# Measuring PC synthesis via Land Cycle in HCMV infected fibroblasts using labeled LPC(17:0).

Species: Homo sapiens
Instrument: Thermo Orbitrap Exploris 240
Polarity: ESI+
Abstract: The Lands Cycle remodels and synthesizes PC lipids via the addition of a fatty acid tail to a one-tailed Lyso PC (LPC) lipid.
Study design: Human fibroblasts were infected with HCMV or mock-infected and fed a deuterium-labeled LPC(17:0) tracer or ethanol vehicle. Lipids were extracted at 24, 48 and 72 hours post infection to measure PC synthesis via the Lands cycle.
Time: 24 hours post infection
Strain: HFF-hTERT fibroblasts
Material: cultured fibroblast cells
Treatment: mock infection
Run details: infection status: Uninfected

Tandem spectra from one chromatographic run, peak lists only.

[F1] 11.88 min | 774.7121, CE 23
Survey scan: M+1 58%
ProductMz	I
102.1278	17
184.0734	100
353.0123	9
415.3127	11

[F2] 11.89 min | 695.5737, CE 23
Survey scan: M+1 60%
ProductMz	I
327.2296	14
695.5732	100

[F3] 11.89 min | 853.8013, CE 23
ProductMz	I
549.4875	4
554.5188	32
566.5184	75
568.5342	100
571.4702	12
575.4993	4
580.5341	32
582.5501	77
585.4851	6
594.5491	5
597.4854	15
599.4999	9
608.5660	8
625.5157	5

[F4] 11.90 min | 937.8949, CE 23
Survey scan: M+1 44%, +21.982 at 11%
ProductMz	I
102.1277	100
853.7202	5

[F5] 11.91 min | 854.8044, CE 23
ProductMz	I
554.5192	15
555.5221	31
566.5175	42
567.5219	80
568.5341	50
569.5376	100
572.4721	16
580.5328	21
581.5377	30
582.5483	45
583.5532	78
598.4887	11
600.5052	9
609.5698	8

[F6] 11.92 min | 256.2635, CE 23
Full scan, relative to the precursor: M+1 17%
ProductMz	I
256.2633	100

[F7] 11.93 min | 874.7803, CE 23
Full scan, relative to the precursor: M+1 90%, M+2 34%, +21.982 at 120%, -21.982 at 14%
ProductMz	I
164.7981	5
181.9072	5
220.9081	6
236.9890	5
295.0064	5
541.5297	6
575.5045	56
576.5063	100
577.5173	23
578.5216	29
589.5173	11
590.5236	22
601.5156	17
602.5235	37
603.5344	21
604.5381	37
665.1907	5
764.3179	5
780.5075	5

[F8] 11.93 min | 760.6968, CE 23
ProductMz	I
149.0451	7
184.0733	100
221.0847	5
239.0958	7
281.0517	9
282.0533	6
299.0614	23
300.0616	13
301.0594	15
355.0698	13
356.0703	5
359.0292	9
360.0253	6
361.0265	7
415.0373	8
416.0375	5
417.0342	9
429.0894	11
430.0887	7
431.0878	14
503.1064	6
505.1068	15
506.1040	6

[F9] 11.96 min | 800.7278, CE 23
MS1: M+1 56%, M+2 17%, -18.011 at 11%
ProductMz	I
99.0301	16
102.1277	100
184.0735	39
213.2538	15
329.1027	15
430.0112	19
524.6115	16
632.2744	17

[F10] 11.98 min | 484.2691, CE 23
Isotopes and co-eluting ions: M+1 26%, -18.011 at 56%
ProductMz	I
75.0294	7
83.0410	7
89.0596	13
131.8314	7
133.0862	15
195.9526	6
229.2168	8
306.7036	8
327.2001	8
399.1788	22
467.3587	17
484.2741	100

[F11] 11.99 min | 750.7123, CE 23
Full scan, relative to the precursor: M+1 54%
ProductMz	I
88.1123	100
184.0741	43
199.2480	24
216.8682	21
406.3446	32
431.9887	26
582.8304	27
663.4481	31
686.3204	26

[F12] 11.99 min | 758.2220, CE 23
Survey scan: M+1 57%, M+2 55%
ProductMz	I
91.0574	5
149.0451	8
167.0554	9
184.0731	18
221.0850	13
225.0437	8
239.0951	21
281.0508	34
295.1039	12
299.0616	100
341.0183	13
355.0696	41
359.0282	34
369.1207	6
415.0361	43
429.0885	61
503.1075	49
755.9078	4
758.2272	5

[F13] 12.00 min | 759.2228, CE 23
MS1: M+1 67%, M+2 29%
ProductMz	I
89.9355	7
96.9584	8
149.0450	19
166.9663	8
167.0553	9
184.0734	47
221.0850	16
222.0845	10
224.2601	7
239.0958	32
240.0950	9
281.0514	58
282.0526	14
299.0618	100
300.0615	53
341.0177	14
355.0688	40
356.0715	30
359.0294	29
360.0290	24
415.0368	29
416.0357	40
429.0891	51
430.0898	73
487.2017	8
503.1072	37
504.1074	69
675.2169	8

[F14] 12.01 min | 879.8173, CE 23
ProductMz	I
575.5027	8
580.5343	70
582.5495	8
594.5502	100
597.4839	29
599.5012	8
608.5660	19
611.4995	17
623.5048	13

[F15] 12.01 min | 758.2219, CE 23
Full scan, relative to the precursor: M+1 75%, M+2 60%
ProductMz	I
149.0450	9
167.8695	7
184.0733	100
220.0043	8
221.0842	9
239.0958	16
281.0511	29
282.0510	8
283.0493	7
299.0620	57
300.0630	24
301.0602	30
324.1338	6
343.0161	7
355.0699	19
356.0711	13
357.0688	21
359.0303	13
361.0280	15
415.0366	9
416.0378	13
417.0351	17
429.0906	16
430.0908	21
431.0879	26
503.1061	19
504.1076	9
505.1061	46

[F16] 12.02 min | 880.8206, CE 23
ProductMz	I
580.5336	36
581.5376	77
583.5527	16
594.5500	52
595.5524	100
597.4844	20
598.4892	38
600.5046	11
609.5701	13
612.5023	18
623.5012	12
624.5027	11

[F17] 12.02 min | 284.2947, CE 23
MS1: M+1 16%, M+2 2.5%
ProductMz	I
284.2947	100

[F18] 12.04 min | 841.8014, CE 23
ProductMz	I
542.5185	49
554.5187	100
556.5336	36
559.4692	6
568.5347	65
570.5504	27
571.4693	7
582.5498	23
585.4855	9
587.4999	6
596.5649	43
613.5147	5

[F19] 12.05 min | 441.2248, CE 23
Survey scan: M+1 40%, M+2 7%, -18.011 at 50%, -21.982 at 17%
ProductMz	I
74.0640	1
136.0876	1
173.8478	1
214.9485	1
441.2244	100

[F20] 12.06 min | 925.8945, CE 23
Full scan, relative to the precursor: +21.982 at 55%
ProductMz	I
102.1277	100
313.2531	4
577.5193	10
578.5231	19
604.5392	5
625.5198	7
626.5225	20
651.5350	6
652.5378	17

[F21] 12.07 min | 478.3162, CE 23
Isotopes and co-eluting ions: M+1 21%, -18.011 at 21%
ProductMz	I
77.8848	80
80.0781	74
115.9416	79
153.0833	86
275.9921	100
357.1468	86
467.9503	86

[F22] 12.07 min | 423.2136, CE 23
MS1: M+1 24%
ProductMz	I
89.0596	2
103.0523	2
278.1073	1
423.2138	100

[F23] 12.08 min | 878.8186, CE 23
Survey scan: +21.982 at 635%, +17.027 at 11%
ProductMz	I
102.1277	33
142.0746	20
145.0435	28
193.8532	24
368.9510	20
378.6865	20
577.5112	63
578.5160	56
579.5269	90
580.5320	56
582.5475	54
591.5289	26
592.5295	89
593.5392	44
594.5505	77
597.4843	100
599.4987	37
603.5285	26
604.5311	41
605.5417	28
611.4999	29
623.4973	56

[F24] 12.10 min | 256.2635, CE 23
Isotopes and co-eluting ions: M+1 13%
ProductMz	I
256.1859	1
256.2632	100

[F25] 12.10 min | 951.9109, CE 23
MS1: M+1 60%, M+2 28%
ProductMz	I
102.1276	100

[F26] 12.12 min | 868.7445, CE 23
ProductMz	I
568.5341	5
569.5376	8
580.5341	10
581.5375	17
582.5499	14
583.5532	23
586.4882	1
594.5500	2
595.5536	3
596.5653	2
597.5687	4
599.5005	1
600.5029	2
868.7441	100

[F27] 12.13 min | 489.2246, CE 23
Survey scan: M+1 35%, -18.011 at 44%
ProductMz	I
60.9283	1
90.0976	1
377.1892	2
428.1465	2
433.2521	3
489.2255	100

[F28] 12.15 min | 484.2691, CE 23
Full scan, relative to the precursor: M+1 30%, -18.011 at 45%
ProductMz	I
63.9863	8
89.0596	10
107.9667	12
108.0358	9
122.1047	8
133.0859	14
192.8073	8
229.2169	11
327.2021	11
399.1772	25
413.8911	8
467.3582	18
484.2747	100

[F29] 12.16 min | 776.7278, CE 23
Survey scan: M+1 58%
ProductMz	I
102.9633	32
338.7875	30
505.8728	35
536.5788	30
591.5366	100
706.7135	31
711.5388	33
740.8547	35
774.9152	33

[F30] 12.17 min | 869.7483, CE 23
ProductMz	I
97.0657	1
337.0111	1
563.4264	1
568.5308	2
569.5364	3
570.5389	3
580.5355	3
581.5372	8
582.5450	12
583.5531	16
584.5569	13
587.4954	1
595.5524	2
596.5598	2
597.5689	3
598.5721	2
599.4940	1
600.5025	1
601.5076	1
613.5063	1
869.7479	100

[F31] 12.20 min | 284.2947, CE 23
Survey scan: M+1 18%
ProductMz	I
284.2945	100

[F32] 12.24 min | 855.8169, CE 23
ProductMz	I
556.5339	14
568.5345	100
570.5501	42
573.4854	8
577.5213	5
582.5502	65
584.5660	13
585.4846	6
596.5658	6
599.5010	17

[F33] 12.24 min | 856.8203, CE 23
ProductMz	I
556.5349	9
557.5380	13
568.5344	49
569.5378	100
570.5480	23
571.5540	42
574.4888	9
578.5201	6
582.5502	32
583.5533	63
584.5654	7
585.5692	16
586.4881	6
588.5058	5
599.4985	7
600.5057	17

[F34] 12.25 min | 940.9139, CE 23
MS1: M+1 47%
ProductMz	I
102.1277	100
103.1310	10
855.7408	23
856.7466	5

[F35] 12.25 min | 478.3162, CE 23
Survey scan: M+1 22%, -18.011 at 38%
ProductMz	I
52.5215	92
53.2599	87
61.8878	89
62.3867	100
68.4833	92
94.4330	86
107.5340	80
113.4368	86
124.3790	81
152.6011	96
195.9445	86
313.4301	85
321.5676	83

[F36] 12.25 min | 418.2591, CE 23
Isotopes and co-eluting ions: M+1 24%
ProductMz	I
73.0507	79
74.0153	90
124.1425	84
132.8519	95
136.0366	89
218.2320	80
278.9520	78
311.7552	72
318.6835	93
350.3473	91
401.0434	82
418.2577	100

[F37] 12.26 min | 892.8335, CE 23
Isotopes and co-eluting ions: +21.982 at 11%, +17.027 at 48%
ProductMz	I
125.0347	23
410.7237	23
582.5503	25
591.5258	29
592.5300	61
593.5425	71
594.5521	100
597.4863	27
605.5430	35
606.5484	81
607.5580	52
608.5675	66
611.5038	45
682.4394	23
726.1519	26

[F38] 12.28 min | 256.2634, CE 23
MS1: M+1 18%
ProductMz	I
256.1859	1
256.2632	100

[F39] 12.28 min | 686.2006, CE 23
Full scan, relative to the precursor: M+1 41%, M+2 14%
ProductMz	I
72.0861	5
221.0847	10
223.0648	5
225.0423	9
282.2776	6
299.0640	6
317.2448	11
317.6706	5
329.7636	5
343.0172	9
355.0708	30
356.0711	20
357.0679	36
359.0294	33
360.0272	8
361.0271	20
373.2581	6
429.0891	44
430.0886	37
431.0861	100
587.5018	8
686.2007	20

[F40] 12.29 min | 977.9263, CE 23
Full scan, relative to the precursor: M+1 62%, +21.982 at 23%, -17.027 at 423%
ProductMz	I
102.1277	100
133.0537	5
315.1096	4
362.8004	4
649.2698	5
862.9495	4
893.7562	10

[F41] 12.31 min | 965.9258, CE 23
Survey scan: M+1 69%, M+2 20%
ProductMz	I
102.1276	100
881.7547	5

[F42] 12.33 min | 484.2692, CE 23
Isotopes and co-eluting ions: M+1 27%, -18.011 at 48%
ProductMz	I
73.9840	8
77.0405	8
85.0480	7
89.0597	10
92.1244	7
133.0861	19
139.1120	9
229.1989	8
399.1775	23
467.3578	13
469.2841	8
484.2746	100

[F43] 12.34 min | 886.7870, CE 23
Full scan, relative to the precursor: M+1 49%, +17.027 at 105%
ProductMz	I
553.4855	1
594.5469	1
596.5751	1
604.5315	2
616.5302	2
618.5472	2
886.7874	100

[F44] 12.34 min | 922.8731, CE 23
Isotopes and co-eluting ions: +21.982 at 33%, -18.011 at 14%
ProductMz	I
102.1277	100
103.1310	8
150.1632	8
202.0657	13
481.4561	9
500.8732	9
855.7403	77
856.7449	14

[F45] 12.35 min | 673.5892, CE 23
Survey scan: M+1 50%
ProductMz	I
95.9090	9
305.2446	84
306.2485	100
307.2513	47
370.3566	13
431.8181	9
490.2167	9

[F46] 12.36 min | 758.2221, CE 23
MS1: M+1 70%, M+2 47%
ProductMz	I
107.9669	15
149.0450	11
167.0554	9
184.0736	10
221.0844	20
225.0429	5
239.0949	21
281.0513	39
295.1033	11
299.0616	100
341.0187	13
355.0698	45
359.0282	34
415.0364	40
429.0885	61
503.1072	56
610.6091	4
758.2217	5

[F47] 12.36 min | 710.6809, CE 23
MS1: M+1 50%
ProductMz	I
98.1246	100
123.1563	93
123.8699	82
428.6746	100
436.3718	88
440.1234	92
649.8236	96

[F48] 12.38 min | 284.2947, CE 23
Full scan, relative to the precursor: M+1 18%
ProductMz	I
284.2946	100

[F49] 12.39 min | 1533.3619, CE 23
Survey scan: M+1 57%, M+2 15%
ProductMz	I
204.2012	7
264.3547	7
268.8344	7
439.0651	7
881.7567	100
882.7607	98
980.0135	9

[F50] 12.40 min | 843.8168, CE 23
ProductMz	I
542.5175	5
551.5037	6
556.5338	100
565.5150	10
570.5495	100
571.5545	5
573.4855	24
584.5660	7
587.5004	21
598.5785	7

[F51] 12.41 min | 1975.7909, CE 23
ProductMz	I
253.8570	7
275.1514	6
302.1509	7
358.8214	6
584.3244	7
673.5888	100
674.5914	57
1030.0846	7
1386.0918	8
